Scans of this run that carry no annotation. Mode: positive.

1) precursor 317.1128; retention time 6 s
59.0605:4 86.0960:2 88.1101:4 98.9750:9 128.9533:3 196.9227:4 196.9513:4 197.0795:5 214.9532:4 244.1521:2 254.2158:2 256.9653:73 257.0253:3 258.2492:5 274.9720:4 276.0634:3 282.2132:5 282.2504:21 299.2081:4 300.1757:5 300.2503:6 317.1143:100

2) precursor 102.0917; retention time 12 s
58.0655:2 60.0450:100 60.0814:19 84.0786:1 102.0884:87

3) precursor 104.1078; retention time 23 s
56.0510:1 58.0662:57 59.0738:6 60.0817:77 104.1047:100

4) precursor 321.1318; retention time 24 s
96.9223:1 98.9172:1 112.8950:11 114.8927:5 136.9380:2 138.9384:15 140.9361:7 186.8246:1 188.8275:2 220.9417:7 222.9400:4 222.9871:8 223.0168:2 238.8819:3 238.9117:4 244.7859:3 246.7841:6 262.7624:1 262.9161:1 321.1308:100

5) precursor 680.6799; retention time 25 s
112.8954:16 136.9391:21 218.9400:18 234.9190:31 292.8756:30 294.8729:23 300.9511:16 310.8495:23 316.9149:25 318.9195:23 320.9168:19 332.8895:28 482.7594:20 482.9232:21 484.7563:40 500.9034:16 551.3362:18 582.7296:85 582.8993:28 607.3947:28 663.4534:52 680.6866:100

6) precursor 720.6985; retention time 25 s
136.9397:11 234.9174:15 270.8376:10 278.9053:13 292.8760:42 294.8742:36 300.9461:11 310.8593:12 316.9250:15 392.9120:11 442.7474:15 442.9019:11 458.8782:20 524.7402:30 538.9009:11 540.7228:37 540.8838:29 564.7655:11 622.7191:39 622.8804:18 638.8575:15 720.6962:100

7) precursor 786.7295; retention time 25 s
234.9171:41 292.8785:78 294.8714:91 296.8734:37 310.8457:85 312.8491:39 332.9012:58 410.8013:39 426.7563:43 490.8315:80 492.8278:86 508.8071:39 512.8864:53 524.7415:43 588.7957:65 590.7913:43 590.8185:65 606.7668:49 606.7975:54 688.7583:100 726.7485:43 756.7453:49

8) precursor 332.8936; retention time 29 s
136.9398:100 166.9495:1 168.9501:1 176.8744:1 234.9169:98 235.0124:1 235.0488:1 251.0356:3 251.1025:2 316.2076:2 332.8973:38

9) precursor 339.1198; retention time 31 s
98.9740:4 105.0692:3 112.8958:20 114.8922:3 114.9600:3 136.9434:2 180.0500:2 209.0622:5 241.1782:3 256.0557:3 257.1025:5 257.1281:3 257.1573:7 278.9491:3 278.9622:8 278.9805:4 279.0312:3 279.1059:3 292.1120:2 322.1754:28 322.2316:3 339.1227:100

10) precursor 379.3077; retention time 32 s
88.1130:36 101.1087:2 114.8982:3 138.9377:3 278.0512:2 280.9560:2 281.1169:3 281.1501:2 292.2000:7 296.9218:7 297.1403:5 304.1971:5 305.2137:2 318.8335:2 319.1297:3 334.9251:8 343.1630:2 344.2296:3 361.2688:5 362.1200:18 362.2410:12 379.3079:100

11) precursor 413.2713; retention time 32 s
88.1127:28 105.0665:3 139.0226:1 222.9855:1 304.2023:1 315.0866:9 322.1545:1 326.1804:3 338.1599:2 339.1664:1 352.8701:3 353.0446:3 353.0633:1 353.1628:1 353.1840:1 378.2157:2 396.1978:1 396.2326:13 413.2695:100

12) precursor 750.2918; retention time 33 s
364.1195:100 414.2147:2 425.1362:27 750.2974:23

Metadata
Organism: Mus musculus
Material: dorsal root ganglia
Time: 16 weeks of age
Treatment: control diet
Strain: C57BL/6
Title: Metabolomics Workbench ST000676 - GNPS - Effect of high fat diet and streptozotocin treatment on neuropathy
